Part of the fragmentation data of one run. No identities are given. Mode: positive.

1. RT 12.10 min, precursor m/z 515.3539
"m/z","intensité"
"64.057","13"
"102.090","10"
"120.003","11"
"135.004","13"
"140.904","11"
"162.056","12"
"184.895","14"
"187.002","12"
"206.911","19"
"226.952","11"
"256.265","18"
"257.263","14"
"259.296","13"
"283.263","32"
"283.300","12"
"301.808","14"
"329.958","10"
"336.332","10"
"336.806","15"
"337.801","12"
"338.816","11"
"347.217","10"
"349.209","12"
"380.182","12"
"426.821","15"
"469.297","12"
"470.379","13"
"515.353","100"

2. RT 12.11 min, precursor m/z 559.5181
"m/z","intensité"
"90.975","18"
"124.084","15"
"139.915","18"
"188.006","17"
"214.049","17"
"216.919","38"
"220.955","19"
"270.970","15"
"284.301","19"
"284.968","17"
"310.835","17"
"331.251","16"
"344.219","16"
"357.192","19"
"413.291","22"
"427.170","16"
"455.437","22"
"457.288","21"
"475.454","17"
"501.416","21"
"515.310","38"
"516.312","17"
"532.572","15"
"557.097","17"
"557.432","16"
"557.460","19"
"557.500","30"
"559.519","100"

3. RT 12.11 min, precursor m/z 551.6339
"m/z","intensité"
"87.059","20"
"95.083","20"
"128.126","21"
"139.072","17"
"158.971","19"
"209.257","16"
"240.271","17"
"254.127","21"
"254.300","19"
"268.294","17"
"282.311","34"
"282.354","20"
"283.350","22"
"284.291","19"
"298.346","20"
"300.365","21"
"312.133","17"
"314.963","19"
"325.130","20"
"389.333","16"
"437.224","21"
"464.519","30"
"466.400","22"
"494.588","24"
"510.483","24"
"534.555","22"
"548.525","18"
"551.628","100"

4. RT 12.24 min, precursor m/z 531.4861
"m/z","intensité"
"96.918","10"
"122.066","9"
"132.101","16"
"135.000","9"
"162.061","11"
"176.065","7"
"210.051","13"
"215.070","10"
"218.930","7"
"281.949","11"
"283.262","8"
"286.302","7"
"288.198","7"
"292.973","9"
"294.741","11"
"305.006","10"
"327.010","8"
"330.918","12"
"339.793","12"
"352.899","10"
"363.050","10"
"372.972","10"
"381.167","8"
"399.188","9"
"443.347","8"
"445.199","8"
"529.525","8"
"531.483","100"

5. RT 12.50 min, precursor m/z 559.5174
"m/z","intensité"
"133.104","17"
"140.978","30"
"158.964","23"
"161.011","20"
"162.049","29"
"174.014","30"
"191.104","16"
"207.115","21"
"213.032","19"
"252.871","22"
"254.946","18"
"256.071","19"
"267.000","17"
"281.300","19"
"284.275","17"
"293.937","21"
"309.141","19"
"310.839","20"
"349.273","17"
"357.058","20"
"379.195","23"
"402.202","17"
"457.314","17"
"503.275","18"
"513.390","20"
"515.316","31"
"542.653","22"
"559.519","100"

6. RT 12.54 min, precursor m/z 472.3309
"m/z","intensité"
"96.922","35"
"135.003","42"
"175.949","24"
"176.063","38"
"216.923","29"
"228.930","24"
"256.093","24"
"268.799","42"
"270.974","22"
"274.279","33"
"288.270","28"
"320.989","31"
"333.894","41"
"334.956","26"
"343.228","26"
"369.174","23"
"371.052","29"
"372.167","27"
"383.441","23"
"405.809","27"
"414.966","35"
"433.006","38"
"453.780","29"
"469.324","28"
"469.535","24"
"470.225","23"
"470.367","22"
"472.336","100"

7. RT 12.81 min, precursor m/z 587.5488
"m/z","intensité"
"115.075","11"
"150.935","8"
"175.022","9"
"184.898","10"
"201.094","7"
"202.851","9"
"211.038","9"
"216.098","9"
"216.931","10"
"226.946","7"
"257.137","6"
"280.267","11"
"284.291","10"
"292.123","7"
"295.251","7"
"300.837","7"
"316.977","8"
"345.076","7"
"406.242","11"
"419.286","7"
"435.966","8"
"459.318","9"
"461.152","7"
"487.217","10"
"519.021","8"
"584.897","7"
"585.531","8"
"587.545","100"

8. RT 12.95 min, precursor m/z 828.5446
"m/z","intensité"
"107.059","9"
"124.087","22"
"125.089","8"
"127.899","10"
"163.093","10"
"164.146","10"
"166.098","100"
"167.097","29"
"184.085","14"
"242.925","9"
"286.901","9"
"333.197","8"
"352.896","11"
"374.202","10"
"456.205","9"
"473.922","10"
"501.928","9"
"542.999","9"
"551.047","9"
"581.215","9"
"607.388","11"
"623.988","8"
"632.993","9"
"685.435","11"
"686.402","11"
"779.001","8"
"813.008","10"
"825.532","9"

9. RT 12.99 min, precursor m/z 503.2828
"m/z","intensité"
"80.956","12"
"152.105","11"
"168.073","12"
"176.066","18"
"198.859","7"
"200.066","7"
"230.986","8"
"256.261","10"
"256.920","6"
"295.230","8"
"298.947","7"
"334.974","8"
"337.818","9"
"341.826","8"
"357.260","9"
"360.982","8"
"399.284","9"
"400.234","12"
"407.119","7"
"437.199","6"
"437.241","6"
"445.182","8"
"457.274","17"
"458.279","9"
"469.070","8"
"500.526","12"
"501.349","11"
"503.283","100"

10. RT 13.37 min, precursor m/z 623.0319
"m/z","intensité"
"125.988","20"
"179.175","23"
"250.861","20"
"264.267","20"
"264.883","20"
"269.937","21"
"309.050","20"
"317.876","20"
"324.785","20"
"332.961","23"
"421.123","19"
"455.985","20"
"457.987","23"
"475.987","23"
"477.667","20"
"477.989","47"
"478.989","23"
"500.259","28"
"504.867","25"
"528.126","22"
"540.015","100"
"540.080","20"
"549.289","25"
"558.018","31"
"574.934","24"
"581.890","20"
"620.769","21"
"623.027","84"

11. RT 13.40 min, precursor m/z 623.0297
"m/z","intensité"
"115.039","16"
"151.121","16"
"185.959","16"
"228.768","17"
"249.968","18"
"269.947","18"
"270.012","16"
"286.884","20"
"291.010","18"
"293.824","17"
"302.833","24"
"331.958","29"
"347.980","18"
"349.978","20"
"385.464","17"
"395.966","18"
"406.835","19"
"413.980","17"
"440.159","17"
"442.929","18"
"477.993","22"
"520.002","18"
"533.352","16"
"538.006","16"
"540.001","62"
"541.011","16"
"558.987","18"
"623.024","100"

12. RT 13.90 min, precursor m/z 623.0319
"m/z","intensité"
"163.942","12"
"224.899","12"
"291.950","21"
"331.950","24"
"333.948","12"
"349.962","15"
"351.958","30"
"354.939","18"
"372.972","12"
"373.958","14"
"393.971","27"
"395.972","12"
"398.776","12"
"400.003","12"
"411.993","14"
"413.980","38"
"415.976","21"
"455.994","19"
"456.996","14"
"475.985","13"
"477.983","36"
"478.997","14"
"495.995","13"
"540.001","100"
"541.002","13"
"558.017","38"
"602.020","13"
"623.027","51"

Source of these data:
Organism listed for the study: Homo sapiens
Mass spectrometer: maXis
Preparation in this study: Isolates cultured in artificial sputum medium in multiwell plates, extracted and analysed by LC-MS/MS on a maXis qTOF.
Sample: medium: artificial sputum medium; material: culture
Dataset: CF Strains ASM Media
Repository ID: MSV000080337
